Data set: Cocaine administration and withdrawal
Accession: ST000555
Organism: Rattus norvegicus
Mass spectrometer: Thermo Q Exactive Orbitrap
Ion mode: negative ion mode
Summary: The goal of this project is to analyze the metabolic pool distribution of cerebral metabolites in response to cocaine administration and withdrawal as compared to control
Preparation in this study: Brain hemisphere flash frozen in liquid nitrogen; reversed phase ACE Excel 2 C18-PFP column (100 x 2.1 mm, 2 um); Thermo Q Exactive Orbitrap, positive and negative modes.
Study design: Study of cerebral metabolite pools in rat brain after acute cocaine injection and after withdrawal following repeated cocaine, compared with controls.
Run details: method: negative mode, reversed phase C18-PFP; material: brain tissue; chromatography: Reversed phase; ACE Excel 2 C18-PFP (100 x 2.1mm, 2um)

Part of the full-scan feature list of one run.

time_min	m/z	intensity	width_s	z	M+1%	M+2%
5.83	967.8	1.4e4	3	-	-	-
5.83	393.7	1.3e4	1	-	-	-
5.83	971.2	1.0e4	4	-	-	-
5.83	996.9	9.8e3	5	-	-	-
5.83	825.4	8.9e3	4	-	-	-
5.83	881.5	8.4e3	12	-	-	-
5.83	975.3	7.4e3	4	-	-	-
5.83	250.6	7.2e3	5	-	-	-
5.83	969.1	6.8e3	3	-	-	-
5.83	668.9	6.5e3	4	-	-	-
5.83	169.1	6.4e3	3	-	-	-
5.83	818.6	6.0e3	4	-	-	-
5.83	706.5	5.6e3	4	-	-	-
5.83	300.5	5.1e3	2	-	-	-
5.84	980.3	2.0e4	7	1	97	-
5.84	892.3	1.8e4	10	-	-	-
5.84	869.0	1.7e4	5	-	-	-
5.84	730.6	1.2e4	5	-	-	-
5.84	229.0	8.7e3	7	-	-	-
5.84	909.4	7.7e3	2	-	-	-
5.84	396.4	6.2e3	4	-	-	-
5.84	743.0	6.0e3	3	-	-	-
5.84	158.2	5.8e3	7	-	-	-
5.84	996.1	5.6e3	7	-	-	-
5.84	772.9	5.3e3	4	-	-	-
5.84	323.2	5.2e3	3	-	-	-
5.85	973.6	1.5e4	13	-	-	-
5.85	786.2	1.4e4	5	-	-	-
5.85	797.9	9.1e3	10	-	-	-
5.85	507.5	8.1e3	5	1	40	-
5.85	759.0	6.5e3	7	-	-	-
5.85	137.1	6.5e3	16	-	-	-
5.85	123.0	6.4e3	5	-	-	-
5.85	440.5	6.0e3	4	-	-	-
5.85	949.2	5.9e3	8	-	-	-
5.85	497.0	5.3e3	3	-	-	-
5.85	896.4	3.3e4	3	-	-	-
5.85	884.7	1.8e4	2	-	-	-
5.85	985.0	1.4e4	3	-	-	-
5.85	883.6	1.2e4	3	-	-	-
5.85	870.3	1.2e4	18	-	-	-
5.85	927.2	1.1e4	5	-	-	-
5.85	991.7	6.1e3	5	-	-	-
5.85	686.5	5.9e3	3	-	-	-
5.86	663.7	1.6e4	5	-	-	-
5.86	972.7	1.0e4	3	-	-	-
5.86	105.1	5.2e3	18	-	-	-
5.87	631.7	2.2e4	7	-	-	-
5.87	945.1	1.5e4	8	-	-	-
5.87	919.5	1.3e4	5	-	-	-
5.87	813.8	7.9e3	8	-	-	-
5.87	751.9	7.7e3	4	-	-	-
5.87	434.4	7.4e3	10	-	-	-
5.87	907.0	7.3e3	4	-	-	-
5.87	651.7	5.9e3	7	-	-	-
5.87	613.1	4.9e3	5	-	-	-
5.87	560.6	3.0e4	30	-	-	-
5.87	928.2	2.2e4	4	1	67	-
5.87	667.5	1.4e4	3	1	61	-
5.87	948.4	1.1e4	2	-	-	-
5.87	908.1	1.1e4	2	-	-	-
5.87	159.0	8.9e3	6	-	-	-
5.87	864.9	8.8e3	6	-	-	-
5.87	448.6	8.2e3	3	-	-	-
5.87	704.5	7.2e3	5	-	-	-
5.87	989.0	7.0e3	5	-	-	-
5.87	251.1	6.2e3	3	-	-	-
5.87	756.7	5.6e3	3	-	-	-
5.87	785.6	5.2e3	8	-	-	-
5.88	978.4	2.5e4	8	-	-	-
5.88	129.0	2.0e4	21	-	-	-
5.88	370.1	1.8e4	3	-	-	-
5.88	633.6	1.7e4	4	-	-	-
5.88	973.9	1.2e4	4	-	-	-
5.88	853.7	1.2e4	5	-	-	-
5.88	907.4	1.1e4	3	-	-	-
5.88	786.6	9.0e3	12	-	-	-
5.88	466.4	7.7e3	2	-	-	-
5.88	705.7	7.3e3	2	-	-	-
5.88	845.4	7.0e3	5	-	-	-
5.88	922.1	6.6e3	7	-	-	-
5.88	950.5	5.8e3	2	-	-	-
5.88	710.4	5.5e3	5	-	-	-
5.88	686.8	4.9e3	4	-	-	-
5.89	900.3	2.8e4	29	-	-	-
5.89	661.7	2.6e4	13	-	-	-
5.89	959.9	2.6e4	14	-	-	-
5.89	518.5	2.1e4	3	-	-	-
5.89	369.4	1.9e4	3	-	-	-
5.89	970.6	1.5e4	4	-	-	-
5.89	940.7	1.3e4	5	-	-	-
5.89	935.2	1.3e4	8	-	-	-
5.89	748.6	1.2e4	6	-	-	-
5.89	787.6	1.0e4	3	-	-	-
5.89	665.9	1.0e4	5	-	-	-
5.89	731.6	1.0e4	6	-	-	-
5.89	879.4	9.4e3	5	-	-	-
5.89	830.5	7.9e3	12	-	-	-
5.89	951.0	7.9e3	6	-	-	-
5.89	419.7	7.4e3	3	-	-	-
